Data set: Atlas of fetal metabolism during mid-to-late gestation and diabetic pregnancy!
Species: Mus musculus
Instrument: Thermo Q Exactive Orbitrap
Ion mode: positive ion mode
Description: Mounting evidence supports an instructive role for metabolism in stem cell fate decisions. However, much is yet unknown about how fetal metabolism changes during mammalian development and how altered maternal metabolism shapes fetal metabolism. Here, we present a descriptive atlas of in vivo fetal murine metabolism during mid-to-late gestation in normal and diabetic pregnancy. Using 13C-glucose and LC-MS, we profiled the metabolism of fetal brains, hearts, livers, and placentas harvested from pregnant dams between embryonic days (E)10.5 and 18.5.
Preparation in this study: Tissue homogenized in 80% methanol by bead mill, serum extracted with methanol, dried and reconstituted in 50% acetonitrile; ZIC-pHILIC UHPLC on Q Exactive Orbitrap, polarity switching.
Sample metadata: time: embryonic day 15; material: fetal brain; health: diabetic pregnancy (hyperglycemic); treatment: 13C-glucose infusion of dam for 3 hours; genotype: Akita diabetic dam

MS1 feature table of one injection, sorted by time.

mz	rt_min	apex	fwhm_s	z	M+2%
203.0063	13.39	1.8e4	169	-	-
217.9496	13.39	1.4e4	228	-	-
396.9150	13.39	1.4e4	107	-	-
165.0673	13.39	1.3e4	406	-	-
212.0773	13.39	1.3e4	246	-	-
320.2172	13.39	1.2e4	40	-	-
186.9115	13.39	7.5e3	163	-	-
103.0869	13.39	6.1e3	198	-	-
143.0483	13.39	6.1e3	24	-	-
200.2006	13.39	5.4e3	31	-	-
226.1794	13.39	5.3e3	97	-	-
451.1184	13.45	7.6e4	20	1	9
189.0668	13.45	3.3e4	14	-	-
473.1006	13.45	3.3e4	20	1	-
189.2049	13.45	2.5e4	24	-	-
189.1240	13.45	2.0e4	20	-	-
189.1419	13.45	1.5e4	34	-	-
275.0903	13.45	1.3e4	269	-	-
212.1177	13.45	1.3e4	27	-	-
189.1221	13.45	1.1e4	13	-	-
313.9825	13.45	1.0e4	208	-	-
118.0524	13.45	7.4e3	48	-	-
495.0822	13.45	6.6e3	13	-	-
179.0103	13.45	5.1e3	34	-	-
211.1164	13.51	3.2e4	27	-	-
189.1433	13.51	2.6e4	24	-	-
400.2225	13.51	1.5e4	27	-	-
212.1386	13.51	1.5e4	72	-	-
318.9378	13.51	1.0e4	204	-	-
354.0349	13.51	9.9e3	64	-	-
242.9066	13.51	6.3e3	136	-	-
171.1202	13.51	6.0e3	254	-	-
415.2100	13.51	5.2e3	31	-	-
205.1182	13.51	4.5e3	31	-	-
402.8754	13.51	4.3e3	27	-	-
190.1315	13.56	7.0e4	24	-	-
144.1129	13.56	3.8e4	24	-	-
218.9839	13.56	1.4e4	190	-	-
223.9539	13.56	1.0e4	180	-	-
233.0982	13.56	1.0e4	20	-	-
172.1076	13.56	9.9e3	17	-	-
242.9988	13.56	6.9e3	235	-	-
198.9429	13.56	6.8e3	191	-	-
222.9204	13.56	6.7e3	160	-	-
151.0863	13.56	6.1e3	301	-	-
218.9356	13.56	5.8e3	192	-	-
91.0542	13.56	4.5e3	198	-	-
189.1636	13.62	3.8e4	27	-	-
189.1029	13.62	1.3e4	20	-	-
189.0999	13.62	1.1e4	20	-	-
189.1482	13.62	9.3e3	77	-	-
134.0446	13.62	5.9e3	304	-	-
284.2941	13.62	5.6e3	41	-	-
146.1173	13.62	5.4e3	271	-	-
112.0759	13.62	5.3e3	209	-	-
421.3207	13.62	5.3e3	67	-	-
136.0756	13.62	5.3e3	70	-	-
204.1593	13.62	4.5e3	20	-	-
236.9979	13.62	4.0e3	24	-	-
212.0538	13.68	1.7e4	65	-	-
216.1228	13.68	5.7e3	161	-	-
221.0738	13.68	4.1e3	38	-	-
220.1324	13.73	5.8e3	195	-	-
299.3047	13.79	5.2e3	126	-	-
84.0449	13.79	4.9e3	59	-	-
274.9586	13.85	7.1e4	28	-	-
284.8695	13.85	4.2e4	28	-	-
325.8958	13.85	1.0e4	28	-	-
278.8613	13.85	6.9e3	25	-	-
473.9749	13.85	6.6e3	21	-	-
495.8478	13.85	6.3e3	21	-	-
230.1744	13.85	4.2e3	42	-	-
262.8876	13.91	6.8e4	28	-	-
279.9141	13.91	4.1e4	28	-	-
306.8513	13.91	1.2e4	28	-	-
469.0199	13.91	7.6e3	21	-	-
300.8432	13.91	6.8e3	25	-	-
490.8918	13.91	5.9e3	18	-	-
360.9053	13.91	5.8e3	21	-	-
169.0468	13.91	5.3e3	164	-	-
104.0745	13.91	4.2e3	38	-	-
342.2012	13.96	7.2e3	157	-	-
427.9307	13.96	4.1e3	49	-	-
261.1203	14.02	3.6e4	318	1	-
399.1436	14.02	7.3e3	146	-	-
180.0863	14.02	6.6e3	284	-	-
197.0085	14.02	6.4e3	270	-	-
104.0594	14.02	5.9e3	177	-	-
104.0672	14.02	4.5e3	63	-	-
272.2578	14.02	3.4e3	35	-	-
415.2101	14.08	4.0e3	28	-	-
212.0562	14.14	2.1e4	39	-	-
309.1648	14.14	5.4e3	59	-	-
212.1758	14.20	6.5e4	123	1	-
342.8536	14.20	3.5e4	28	-	-
277.0941	14.20	9.1e3	215	-	-
81.0453	14.20	4.5e3	35	-	-
215.1569	14.20	4.3e3	24	-	-
337.8981	14.26	1.3e5	25	-	-
354.9246	14.26	9.9e4	25	-	-
359.8801	14.26	3.8e4	25	-	-
364.8354	14.26	3.3e4	25	-	-
386.8170	14.26	1.0e4	28	-	-
400.8944	14.26	8.4e3	14	-	-
171.1718	14.26	6.1e3	63	-	-
274.1754	14.26	6.1e3	136	-	-
416.8717	14.26	4.8e3	14	-	-
268.1032	14.31	4.5e3	39	-	-
76.0399	14.31	3.9e3	35	-	-
172.1096	14.31	3.5e3	46	-	-
212.1304	14.37	4.6e4	32	-	-
118.0820	14.37	5.1e3	284	-	-
118.0829	14.37	4.6e3	28	-	-
331.0013	14.37	4.5e3	39	-	-
236.1120	14.37	4.1e3	36	-	-
288.2525	14.43	4.4e3	46	-	-
356.0051	14.43	4.0e3	36	-	-
100.0396	14.43	4.0e3	35	-	-
156.1381	14.43	3.5e3	46	-	-
192.1381	14.49	7.3e3	270	-	-
253.1468	14.49	5.4e3	264	-	-
284.2942	14.49	3.9e3	21	-	-
113.0599	14.49	3.8e3	46	-	-
240.9180	14.49	3.7e3	67	-	-
354.2839	14.49	3.4e3	28	-	-
203.0524	14.55	6.5e3	264	-	-
274.9307	14.55	5.0e3	112	-	-
252.0483	14.55	4.8e3	153	-	-
210.0609	14.55	4.8e3	28	-	-
206.1389	14.55	4.6e3	56	-	-
212.1388	14.67	1.3e4	63	-	-
91.0546	14.67	4.1e3	35	-	-
278.9022	14.67	3.8e3	32	-	-
161.0919	14.67	3.7e3	64	-	-
212.0654	14.73	1.2e4	56	-	-
279.0925	14.73	4.4e3	32	-	-
104.0745	14.73	3.7e3	14	-	-
434.8910	14.79	2.1e4	25	-	-
417.8643	14.79	8.7e3	25	-	-
497.8866	14.79	6.1e3	18	-	-
118.0907	14.79	4.9e3	28	-	-
174.1487	14.79	4.3e3	84	-	-
313.9330	14.79	4.3e3	21	-	-
128.0818	14.79	3.6e3	32	-	-
439.8468	14.85	6.0e3	22	-	-
288.1950	14.85	3.8e3	39	-	-
353.2061	14.91	5.2e3	39	-	-
198.0165	14.91	4.6e3	63	-	-
143.0701	14.91	4.6e3	80	-	-
144.1381	14.91	4.2e3	50	-	-
415.2099	14.91	3.4e3	28	-	-
140.9969	14.96	4.2e3	46	-	-
335.1567	15.03	5.4e3	195	-	-
434.8670	15.03	4.7e3	145	-	-
212.1791	15.09	4.6e4	38	-	-
212.0153	15.09	4.6e4	35	-	-
212.0809	15.09	2.0e4	204	-	-
171.1720	15.09	6.8e3	108	-	-
153.0907	15.09	5.0e3	284	-	-
84.0449	15.09	3.9e3	32	-	-
209.0686	15.14	3.5e4	233	-	-
141.0507	15.14	3.0e4	324	-	-
347.9652	15.14	3.7e3	25	-	-
257.1520	15.20	2.4e4	60	-	-
212.1192	15.20	1.0e4	88	-	-
212.0703	15.20	9.3e3	70	-	-
103.1232	15.20	6.3e3	271	-	-
104.0745	15.20	3.6e3	34	-	-
251.0539	15.26	4.8e3	133	-	-
213.1317	15.26	3.8e3	17	-	-
334.9602	15.31	6.2e3	145	-	-
171.0882	15.31	5.5e3	59	-	-
160.1078	15.31	4.8e3	49	-	-
179.0102	15.31	4.5e3	109	-	-
192.1672	15.31	3.5e3	31	-	-
83.0608	15.37	4.6e3	126	-	-
384.2199	15.37	4.4e3	98	-	-
138.0660	15.37	3.9e3	91	-	-
212.1273	15.43	5.1e4	63	-	-
212.0588	15.43	4.5e4	45	-	-
452.8797	15.43	1.5e4	261	-	-
188.9575	15.43	6.0e3	125	-	-
104.0824	15.43	5.6e3	87	-	-
331.9433	15.43	5.6e3	192	-	-
304.9361	15.43	4.7e3	49	-	-
206.1388	15.43	4.4e3	17	-	-
275.9562	15.43	3.8e3	24	-	-
300.2011	15.43	3.8e3	27	-	-
202.0682	15.49	1.0e4	257	-	-
432.8860	15.49	1.0e4	269	-	-
143.0482	15.49	4.9e3	240	-	-
150.0264	15.49	4.2e3	21	-	-
427.9309	15.54	4.6e3	87	-	-
100.0396	15.60	4.7e3	76	-	-
288.1949	15.60	4.3e3	52	-	-
178.9026	15.60	4.1e3	17	-	-
236.1122	15.60	3.3e3	20	-	-
193.0945	15.66	5.8e4	274	-	-
373.9440	15.66	1.8e4	202	-	-
280.9830	15.66	9.2e3	273	-	-
